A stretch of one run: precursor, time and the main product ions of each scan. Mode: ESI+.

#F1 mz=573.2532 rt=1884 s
101.0401 1,
154.0604 2,
189.0711 1,
190.9759 1,
211.1112 5,
253.1001 2,
271.1069 3,
291.1254 2,
297.1434 2,
331.8596 2,
343.1379 23,
344.1363 3,
345.1367 2,
383.1851 1,
458.1913 4,
475.2030 1,
497.7458 1,
501.2220 7,
502.2429 2,
503.2672 1,
507.2770 1,
573.2491 100

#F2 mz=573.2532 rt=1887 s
125.0190 3,
203.1151 2,
239.1141 2,
255.1106 3,
271.1212 5,
272.1209 3,
280.2439 2,
308.1335 3,
317.2910 2,
325.1250 4,
341.0264 6,
342.8298 2,
343.1354 45,
344.1450 12,
346.1386 3,
355.2183 3,
423.3222 2,
457.2041 2,
501.2348 8,
502.2194 7,
555.1748 4,
573.2510 100

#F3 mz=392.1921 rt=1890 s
100.0464 100,
100.1055 4,
101.0531 19,
101.0931 7,
104.9115 6,
108.0703 10,
109.0606 17,
113.0795 6,
123.9820 5,
125.9059 22,
131.0123 5,
150.0646 4,
155.0009 4,
157.0984 5,
191.0751 5,
199.0625 6,
200.9239 13,
225.0749 5,
249.9119 5,
277.1369 8,
295.1766 28,
328.3795 4

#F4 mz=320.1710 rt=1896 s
100.0459 100,
101.0509 17,
104.9865 6,
106.9545 8,
116.9601 27,
121.0040 11,
123.0792 27,
125.1544 8,
125.9359 30,
125.9712 9,
127.8731 6,
142.9428 94,
148.8162 9,
148.9108 32,
150.8345 10,
170.1086 11,
171.0659 40,
185.1236 13,
189.0485 13,
202.9005 9,
215.8482 19,
256.8002 12

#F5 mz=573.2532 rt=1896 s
153.0660 1,
165.0915 1,
202.1170 2,
220.0627 2,
254.9972 1,
271.1168 2,
272.1260 2,
295.1513 2,
313.1083 1,
343.1387 22,
344.1469 6,
344.2405 1,
348.1886 1,
370.0061 2,
413.1886 4,
442.4326 1,
459.2741 2,
501.2383 16,
502.2197 4,
502.4859 1,
515.2034 1,
573.2517 100

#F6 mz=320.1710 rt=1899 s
100.0085 6,
100.0473 100,
100.1154 5,
107.0669 5,
126.0639 6,
128.9153 28,
131.8639 11,
141.1511 5,
141.9109 8,
144.1379 7,
152.9034 59,
153.0795 11,
161.8297 8,
171.0078 29,
171.0868 6,
178.0730 8,
190.8460 23,
200.9234 14,
220.9045 9,
224.9466 6,
224.9721 5,
265.9041 5

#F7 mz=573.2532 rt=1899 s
123.0420 6,
139.0349 3,
217.0850 3,
287.0574 3,
289.1115 3,
300.8192 2,
325.1245 2,
343.1377 45,
343.2280 2,
344.2219 2,
404.2033 2,
442.8031 3,
477.1988 3,
485.2116 2,
485.3434 1,
501.2364 16,
502.2389 3,
503.2289 3,
509.1018 2,
573.2523 100

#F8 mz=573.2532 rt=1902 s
138.0950 2,
189.0525 3,
198.1220 2,
227.0928 8,
231.0700 2,
271.1242 4,
343.1357 41,
343.2572 1,
344.1356 6,
395.1384 1,
431.2035 2,
433.1805 4,
471.1469 2,
476.5571 1,
485.2082 3,
501.2336 15,
502.2312 9,
502.3127 2,
568.0466 2,
573.2543 100

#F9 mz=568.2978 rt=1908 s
100.0077 4,
100.0475 100,
100.1227 3,
100.1341 3,
101.0501 36,
101.1008 3,
120.0787 11,
167.1401 3,
181.0820 13,
311.1142 3,
343.1337 5,
343.8047 3

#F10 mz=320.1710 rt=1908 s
100.0464 100,
101.0532 9,
104.0860 5,
109.0657 6,
119.0856 19,
122.9501 23,
125.0591 29,
133.1153 7,
135.0896 13,
135.1257 5,
171.0575 16,
181.0887 6,
184.8918 34,
202.9070 12,
214.1616 10,
222.8517 20,
222.9420 4,
242.8377 3,
256.2044 3,
290.1276 5

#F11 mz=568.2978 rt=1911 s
100.0471 100,
101.0491 13,
112.0054 4,
143.0737 4

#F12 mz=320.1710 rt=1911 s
100.0497 100,
107.0878 57,
127.0761 26,
127.1075 9,
129.9971 10,
132.0936 45,
133.0981 31,
149.0261 17,
151.8880 14,
153.8580 32,
154.0758 11,
160.9585 50,
160.9988 9,
167.0820 51,
167.1172 8,
171.0614 12,
183.1203 15,
190.0669 12,
194.8615 49,
202.9082 25,
244.8796 10,
255.1860 9

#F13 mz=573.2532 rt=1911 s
100.0439 4,
107.0511 4,
253.0920 6,
271.1130 8,
343.1353 45,
343.6906 2,
344.1279 6,
346.2072 3,
346.2513 2,
371.0480 3,
413.1850 7,
417.1703 3,
429.2006 7,
439.0612 5,
485.1967 3,
486.2016 7,
501.2403 11,
502.1351 2,
502.2327 5,
503.2497 5,
517.2266 2,
573.2516 100

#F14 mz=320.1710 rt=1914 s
100.0476 100,
100.1304 11,
101.0436 52,
104.9528 6,
123.0798 13,
123.9586 6,
125.0558 34,
125.1000 7,
129.0657 29,
131.0831 19,
134.0967 15,
143.0802 13,
144.9160 31,
153.0557 13,
164.9349 15,
167.9035 5,
170.8686 8,
179.0814 33,
198.9365 33,
202.9083 54,
202.9519 8,
222.1283 15

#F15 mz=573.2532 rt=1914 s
100.0537 2,
117.0738 4,
183.0601 3,
195.1023 2,
197.0628 2,
279.1050 3,
324.2339 2,
325.1412 2,
342.1193 2,
343.1373 21,
344.1435 12,
351.0428 4,
364.8282 2,
384.8134 5,
392.8883 4,
415.0102 2,
431.1711 2,
485.2057 4,
501.2208 10,
502.2322 8,
546.5657 15,
573.2508 100

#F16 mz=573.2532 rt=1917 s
123.0404 4,
213.1331 3,
224.1508 7,
253.0989 5,
271.1148 6,
277.8069 5,
329.1588 5,
343.1383 57,
344.1417 3,
360.8019 3,
380.7709 6,
427.1483 3,
435.7159 4,
485.2032 4,
501.2323 21,
502.2207 5,
504.2301 2,
505.7342 2,
573.2547 100

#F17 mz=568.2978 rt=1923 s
100.0464 100,
101.0493 13,
113.0608 4,
121.1041 7,
126.0605 3,
133.0805 5,
143.0655 4,
145.0827 7,
164.1420 8,
187.0920 6,
211.1469 11,
215.0822 4,
249.1532 5,
319.0153 3,
495.2523 5

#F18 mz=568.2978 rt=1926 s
100.0480 100,
100.1149 3,
101.0503 15,
117.0892 3,
131.0327 9,
172.0795 4,
237.0397 5,
281.0960 5,
432.1714 37,
432.4184 7,
476.8189 3,
516.2206 4

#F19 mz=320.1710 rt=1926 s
100.0488 100,
100.1108 5,
102.0989 16,
103.0160 84,
103.0951 9,
116.8739 18,
117.0524 5,
120.9973 9,
121.0227 6,
123.0545 50,
124.8819 20,
128.9394 12,
139.1096 25,
141.9325 8,
151.8967 6,
165.0672 15,
172.0704 47,
220.9127 57,
233.1235 24,
246.8822 25,
247.0042 6,
260.9612 6

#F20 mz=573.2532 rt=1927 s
140.0668 1,
197.0804 2,
197.7731 1,
227.0747 5,
253.1113 2,
271.1198 2,
272.1262 3,
273.1216 2,
326.1393 3,
327.1317 1,
327.1739 1,
343.1292 19,
343.2297 1,
344.1320 5,
360.9198 2,
429.2159 1,
457.1905 2,
465.9236 3,
501.2336 13,
502.2282 3,
503.2326 6,
573.2527 100

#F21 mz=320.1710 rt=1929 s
100.0483 100,
100.1114 5,
101.0650 12,
116.0714 5,
122.9404 15,
125.0580 15,
129.0679 37,
140.9168 9,
140.9533 6,
144.9117 25,
146.0679 4,
176.9648 23,
181.8694 13,
188.9353 9,
191.0662 12,
198.9246 33,
201.8088 4,
202.9019 6,
221.1242 10,
238.7256 4,
245.0785 18,
254.2085 4

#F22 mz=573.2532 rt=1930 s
124.0445 2,
140.0689 3,
181.0822 2,
225.0995 1,
253.1015 5,
253.1488 1,
271.1160 1,
272.1297 2,
276.0788 2,
312.1015 4,
343.1359 27,
343.2542 1,
343.7523 1,
344.1313 9,
350.9205 1,
392.7688 1,
431.8352 1,
460.1099 2,
485.1754 3,
501.2382 8,
502.2576 4,
573.2533 100

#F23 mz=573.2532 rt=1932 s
132.0859 4,
220.9130 3,
222.9038 3,
227.0864 3,
249.0431 6,
253.1036 4,
271.1225 15,
289.1300 4,
326.1350 8,
343.1349 44,
344.0546 4,
344.1369 8,
345.1288 3,
353.2160 8,
429.2098 4,
431.4950 4,
449.2429 4,
485.1949 3,
501.2389 27,
501.5121 3,
502.2278 4,
573.2501 100

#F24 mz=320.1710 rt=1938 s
100.0468 100,
100.1000 5,
122.0308 10,
125.0550 60,
128.0178 10,
128.8639 12,
130.9917 6,
140.9551 17,
147.0758 9,
151.0073 4,
157.0950 4,
178.0721 5,
178.1394 12,
179.0883 7,
202.9130 9,
220.9126 5,
240.8679 4,
253.8562 6

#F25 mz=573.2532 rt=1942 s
113.0712 2,
113.0947 2,
120.0822 2,
227.1706 2,
253.1052 1,
269.1738 2,
271.1125 13,
274.1766 2,
299.1221 1,
312.0472 1,
325.1191 3,
342.1308 1,
343.1328 34,
344.1387 14,
361.0397 5,
391.2791 1,
440.7390 3,
471.1922 2,
485.1914 4,
501.2319 20,
502.2271 7,
573.2516 100

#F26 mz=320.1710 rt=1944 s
100.0481 100,
100.9058 5,
111.0415 12,
125.0251 17,
125.9346 6,
126.9450 21,
127.0218 5,
135.1213 7,
142.0797 8,
148.0718 20,
169.0967 28,
184.9243 5,
192.1251 14,
198.9353 5,
205.0959 66,
205.1791 6,
212.8538 11,
215.8789 6,
220.9171 42,
260.1259 13,
301.1122 5,
314.0881 5

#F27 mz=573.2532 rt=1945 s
100.0434 3,
122.0377 3,
140.0729 3,
155.0921 2,
185.0926 4,
239.0865 5,
254.1545 4,
271.1136 6,
325.1303 5,
334.1621 2,
343.1355 48,
344.1416 6,
345.1383 2,
457.1957 5,
475.0856 5,
485.2275 3,
501.2267 13,
502.2231 3,
504.2237 2,
529.2245 4,
544.2252 2,
573.2545 100

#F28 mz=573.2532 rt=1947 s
112.0082 5,
181.0030 3,
201.0716 2,
212.1043 1,
263.1156 4,
321.2432 3,
343.1390 22,
344.0529 2,
344.1318 2,
345.1302 3,
385.1450 1,
416.1461 2,
450.2110 2,
457.2000 2,
485.1948 3,
487.2031 2,
501.2249 12,
502.2338 4,
504.2154 1,
515.1822 4,
544.2592 2,
573.2499 100

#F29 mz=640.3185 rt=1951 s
100.0490 100,
100.9407 9,
116.9455 16,
133.0793 37,
136.0651 67,
192.0724 40,
214.1031 25,
221.1246 35,
224.0891 11,
252.0936 22,
319.1380 36,
319.1915 14,
325.1226 50,
325.1827 20,
353.2071 11,
437.7292 13,
495.8315 22,
573.2485 39,
574.2469 53,
585.2010 12,
585.2286 12,
596.8912 10

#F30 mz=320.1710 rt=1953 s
100.0167 8,
100.0477 100,
107.9572 4,
112.9648 20,
113.0599 13,
113.0899 6,
113.8891 11,
116.0560 11,
117.0714 6,
125.0684 19,
134.8218 10,
137.0945 58,
137.1652 4,
140.9566 9,
166.1241 9,
178.0815 9,
180.9156 12,
182.1997 6,
199.7607 4,
202.8989 21,
226.9788 4,
254.0260 5

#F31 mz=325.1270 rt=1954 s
103.0548 51,
115.0584 38,
118.9164 27,
119.0847 63,
121.0967 31,
122.9744 30,
123.0440 100,
129.0727 27,
130.0685 44,
143.0848 22,
144.9131 87,
157.0934 22,
160.0119 73,
165.1062 34,
183.1150 29,
195.1049 60,
199.1407 24,
202.9103 28,
205.1754 59,
210.9982 26,
220.9174 32,
267.1392 28

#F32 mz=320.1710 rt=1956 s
100.0474 100,
100.9908 8,
101.0607 52,
127.1508 5,
140.0658 47,
141.9582 14,
144.9118 27,
150.8327 6,
160.9064 8,
164.9324 4,
171.0602 18,
182.0918 3,
182.7777 8,
183.0652 11,
202.9053 12,
204.7962 4,
220.9187 4,
220.9487 4,
247.1266 16,
263.9474 4,
287.0751 9,
292.3411 4

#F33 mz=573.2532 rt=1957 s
184.9181 2,
197.0193 2,
213.1254 4,
222.1462 3,
253.1023 9,
271.0939 5,
289.0501 6,
325.1290 3,
343.1340 33,
344.1346 6,
344.7196 2,
352.1118 4,
413.7903 5,
414.3499 2,
459.1617 2,
485.0703 1,
497.3383 3,
501.2365 16,
502.2447 2,
503.1801 3,
503.2387 2,
573.2508 100

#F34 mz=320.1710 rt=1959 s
100.0429 100,
100.0941 14,
101.0562 13,
102.0870 19,
112.9382 6,
113.8608 9,
119.0939 8,
125.0592 22,
132.8821 7,
143.0773 17,
164.9194 30,
165.0605 7,
171.0775 10,
174.8996 43,
202.9000 17,
202.9675 8,
220.9252 6,
244.8776 57,
244.9389 8,
251.0078 6,
256.8210 14,
312.9424 11

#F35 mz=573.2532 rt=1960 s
100.0546 1,
185.0775 1,
197.0426 3,
254.1187 4,
271.0508 2,
271.1144 11,
272.1144 3,
272.8981 1,
325.1296 1,
326.1558 4,
343.1355 32,
344.1342 5,
344.1883 1,
407.1342 4,
445.2517 1,
485.1958 2,
501.2327 13,
501.3405 1,
502.2264 4,
506.3383 2,
543.2354 3,
573.2555 100

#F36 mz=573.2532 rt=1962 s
114.0583 2,
160.0641 2,
165.0425 2,
209.0966 2,
250.9922 1,
253.1099 1,
271.1102 1,
324.8326 1,
343.1365 17,
344.1310 4,
345.1297 2,
376.9994 1,
398.8963 2,
413.1645 3,
413.2165 1,
417.3512 1,
458.1554 1,
485.2312 1,
501.2362 15,
502.2216 5,
502.2984 1,
573.2538 100

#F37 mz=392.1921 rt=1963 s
100.0456 100,
100.1210 5,
105.0757 4,
115.9976 12,
119.0814 11,
128.0607 10,
136.0601 19,
136.0935 7,
151.0556 44,
155.9802 28,
184.1823 4,
213.1226 21,
219.0096 10,
227.9012 4,
245.9131 10,
252.1224 4,
270.9145 12,
270.9621 10,
271.8346 15,
311.2072 18,
311.2841 7,
361.1432 6

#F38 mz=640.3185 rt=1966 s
100.0199 12,
100.0480 69,
100.9496 10,
101.0452 17,
123.0419 20,
136.0620 100,
137.0583 38,
192.0764 14,
199.1064 20,
212.1195 66,
212.1654 12,
312.0428 10,
327.1876 9,
353.9225 26,
354.1479 19,
420.8569 31,
445.1740 10,
527.3027 9,
540.1810 13,
573.1483 9,
574.2457 12,
597.0865 12

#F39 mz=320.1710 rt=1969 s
100.0471 100,
101.0464 23,
102.0632 37,
104.9897 29,
107.0865 14,
112.1035 5,
112.9690 14,
125.0541 20,
131.0759 36,
136.8235 5,
143.9111 9,
149.0177 49,
168.9637 12,
185.0300 5,
197.0634 7,
198.9162 12,
201.0873 8,
202.9157 18,
220.9124 5,
220.9386 5,
236.9436 14,
261.1103 8

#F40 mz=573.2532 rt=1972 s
100.0402 2,
123.0419 2,
164.0749 2,
253.1102 2,
264.0967 2,
269.0916 3,
272.1111 2,
304.8829 2,
325.1220 4,
343.0578 2,
343.1331 39,
343.3833 4,
344.1476 8,
345.1084 1,
352.1206 7,
411.9736 3,
431.6931 2,
485.1777 3,
485.2301 4,
501.2250 13,
503.1631 1,
573.2548 100

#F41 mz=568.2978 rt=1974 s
100.0482 100,
100.1401 4,
101.0480 12,
115.0378 4,
117.0539 7,
120.0812 9,
124.0836 7,
129.0960 10,
140.0651 8,
143.0664 8,
155.0690 4,
161.0806 4,
235.1493 3,
325.1259 8,
493.0541 3

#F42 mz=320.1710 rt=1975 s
100.0475 100,
101.0546 8,
101.9491 13,
105.0720 6,
105.9676 16,
122.9364 5,
122.9646 4,
125.0531 5,
138.0555 11,
140.9517 29,
142.0741 7,
150.0907 15,
150.1295 5,
171.1186 30,
171.1668 3,
188.1173 11,
196.9585 11,
201.1560 4,
202.9097 27,
202.9695 3,
232.8124 5,
237.1275 6

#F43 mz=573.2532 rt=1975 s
115.0585 4,
138.0605 2,
159.0580 5,
160.9997 3,
170.1274 3,
187.1039 3,
241.0958 2,
254.1000 6,
271.1188 6,
289.1158 4,
290.1043 3,
317.6906 2,
325.1238 12,
326.1212 2,
343.1360 38,
382.8766 3,
438.9428 2,
485.1909 3,
499.2477 2,
501.2286 26,
502.2247 3,
573.2489 100

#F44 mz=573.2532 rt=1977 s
143.0649 5,
143.1084 2,
197.0858 3,
229.9643 2,
271.1194 8,
289.1162 2,
323.0890 2,
325.1200 2,
326.1451 1,
337.1332 3,
343.1299 27,
343.2045 2,
344.1659 1,
349.6653 2,
486.2164 2,
493.0382 3,
501.2330 17,
502.2373 2,
503.2344 4,
523.3083 2,
555.2864 4,
573.2550 100

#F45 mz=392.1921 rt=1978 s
100.0494 100,
101.0512 34,
109.0626 8,
123.1173 43,
140.0645 14,
172.0817 4,
176.9310 14,
176.9920 8,
189.0832 14,
191.0678 17,
212.8294 5,
218.9640 7,
231.8419 22,
246.9052 4,
251.1146 11,
258.8607 15,
260.7763 5,
278.8083 4,
304.7904 23,
304.8488 8,
365.7781 4

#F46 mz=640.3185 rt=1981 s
100.0437 100,
100.0775 9,
100.1055 8,
116.0801 21,
133.0414 30,
136.0686 58,
137.0593 29,
143.0639 12,
150.1637 9,
182.1204 9,
219.0781 39,
225.1015 12,
239.0487 10,
276.0918 17,
319.1574 21,
323.1841 29,
374.7393 20,
374.7915 9,
511.9596 10,
519.1668 49,
539.7464 40,
574.2537 8

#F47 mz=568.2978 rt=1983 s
100.0024 4,
100.0484 100,
101.0535 19,
101.1043 3,
133.0686 4,
143.0675 7,
171.0687 12,
211.0868 6,
272.1192 11,
397.1099 6,
397.1657 3,
488.3387 4,
511.2445 7

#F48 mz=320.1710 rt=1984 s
100.0456 100,
100.9188 15,
105.0695 40,
111.0116 5,
111.8651 20,
119.0804 15,
121.0907 9,
122.9819 33,
125.0574 17,
126.0623 22,
148.0115 4,
153.0710 31,
154.0580 13,
162.9270 48,
190.0214 22,
202.9016 5,
202.9489 10,
213.8750 17,
225.8422 4,
250.1719 4,
290.7224 7,
306.7361 14

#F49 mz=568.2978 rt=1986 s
100.0480 100,
100.0993 5,
101.0511 14,
107.0846 3,
125.0580 7,
143.0690 6,
147.1122 4,
149.0540 7,
171.0612 10,
191.1122 6,
209.0771 5,
233.1110 6,
263.0887 3,
282.7983 8,
295.1812 7,
372.7757 7,
465.3205 7

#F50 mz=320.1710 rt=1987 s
100.0462 100,
101.0240 4,
101.0587 26,
108.0474 19,
108.0774 6,
116.9153 6,
119.0762 22,
125.0551 10,
135.0797 15,
141.0713 33,
169.1858 7,
171.0623 32,
172.1737 4,
175.9114 16,
180.0000 15,
180.0424 5,
181.0565 29,
196.9774 24,
202.9090 15,
225.9678 5,
261.1059 11,
261.1403 10

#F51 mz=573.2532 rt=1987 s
117.0565 2,
120.0873 1,
121.0641 1,
140.0628 2,
180.0692 2,
192.0673 2,
271.1185 2,
343.1340 17,
344.1445 7,
345.2026 2,
346.0436 1,
422.7810 4,
425.2032 2,
451.1409 3,
458.2143 2,
485.1851 4,
501.2250 7,
502.2134 3,
505.3029 1,
568.5497 1,
569.6916 1,
573.2499 100

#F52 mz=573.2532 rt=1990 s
137.1100 3,
140.0687 3,
197.0805 3,
213.1317 7,
237.1053 4,
253.1031 6,
271.1079 13,
325.1235 12,
341.1334 4,
343.1339 58,
344.1298 6,
346.1632 3,
365.9271 3,
413.1694 4,
473.2006 3,
484.9591 3,
485.2005 3,
486.1938 7,
501.2309 24,
502.2243 6,
503.2356 4,
573.2535 100

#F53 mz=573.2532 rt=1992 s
139.0651 10,
166.1000 2,
198.0845 3,
227.0828 5,
249.0814 2,
275.1037 5,
307.1483 2,
343.1386 41,
343.7928 2,
344.1316 7,
375.9163 2,
401.1936 2,
412.6718 6,
413.1721 2,
431.1704 5,
458.2015 2,
485.1872 7,
501.2355 21,
501.3192 2,
502.2382 10,
502.4685 2,
573.2521 100

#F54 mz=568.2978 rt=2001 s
100.0476 100,
100.1162 4,
101.0543 9,
143.0678 6,
217.1003 8,
275.7322 3,
314.1270 5,
321.2345 13,
323.3770 3,
339.1786 6,
465.1005 5,
491.1696 3,
506.8827 8,
565.0621 7

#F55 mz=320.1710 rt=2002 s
100.0486 67,
101.0564 13,
104.0732 23,
105.0634 30,
112.9674 31,
115.0168 36,
115.0427 9,
130.9989 46,
131.0809 24,
135.0810 24,
135.1098 14,
140.9639 8,
165.0726 49,
165.1171 11,
168.9073 27,
176.1042 31,
176.1688 7,
200.9500 8,
202.9076 100,
227.1439 15,
227.1778 9,
256.8301 21

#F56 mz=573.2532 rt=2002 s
155.0750 1,
163.9197 1,
163.9492 1,
212.8133 1,
232.9142 2,
271.1200 2,
272.1133 1,
294.1826 2,
325.1466 2,
343.1340 28,
344.1408 2,
370.8329 2,
396.8105 2,
431.2057 3,
501.2332 20,
501.6091 1,
502.0753 2,
502.2274 2,
529.2259 1,
567.7542 1,
569.4379 1,
573.2531 100

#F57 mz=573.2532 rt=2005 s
101.0545 2,
102.0900 3,
115.9537 4,
123.0363 4,
201.1213 3,
211.0912 3,
253.1053 2,
271.1185 4,
289.1318 2,
343.1355 29,
344.1385 4,
367.2014 3,
372.2620 3,
413.1839 2,
457.1935 2,
485.2047 2,
501.2360 7,
502.2312 3,
516.1973 2,
529.2548 2,
557.2520 2,
573.2507 100

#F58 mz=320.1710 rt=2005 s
100.0501 100,
100.1169 3,
101.0539 12,
102.9723 3,
118.0706 35,
120.0897 5,
125.0572 23,
140.9640 10,
209.1782 7,
229.8585 6

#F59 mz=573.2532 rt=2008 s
117.0536 2,
119.0860 2,
120.0784 1,
151.0337 3,
229.0976 2,
253.1110 1,
253.1645 1,
254.1096 2,
271.1190 4,
271.7835 1,
272.1236 2,
311.1284 1,
325.1264 2,
342.1724 1,
343.1378 24,
344.1460 4,
423.1554 2,
459.4739 1,
485.1940 1,
501.2298 14,
502.2308 5,
573.2500 100

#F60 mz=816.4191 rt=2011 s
100.0472 100,
102.0586 21,
103.0537 13,
110.0703 77,
111.0759 20,
116.0735 16,
120.0797 75,
129.1028 98,
136.0750 74,
143.0680 16,
155.0801 18,
168.0737 17,
177.0958 12,
204.1093 13,
208.1101 12,
227.1096 12,
253.1249 19,
263.1166 14,
273.1268 12,
327.1542 13,
626.3007 14,
771.6685 15

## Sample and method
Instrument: 6530 QTOF
Run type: blank
Data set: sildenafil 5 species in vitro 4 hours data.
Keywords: sildeanfil, meatoblism, 5 speicis
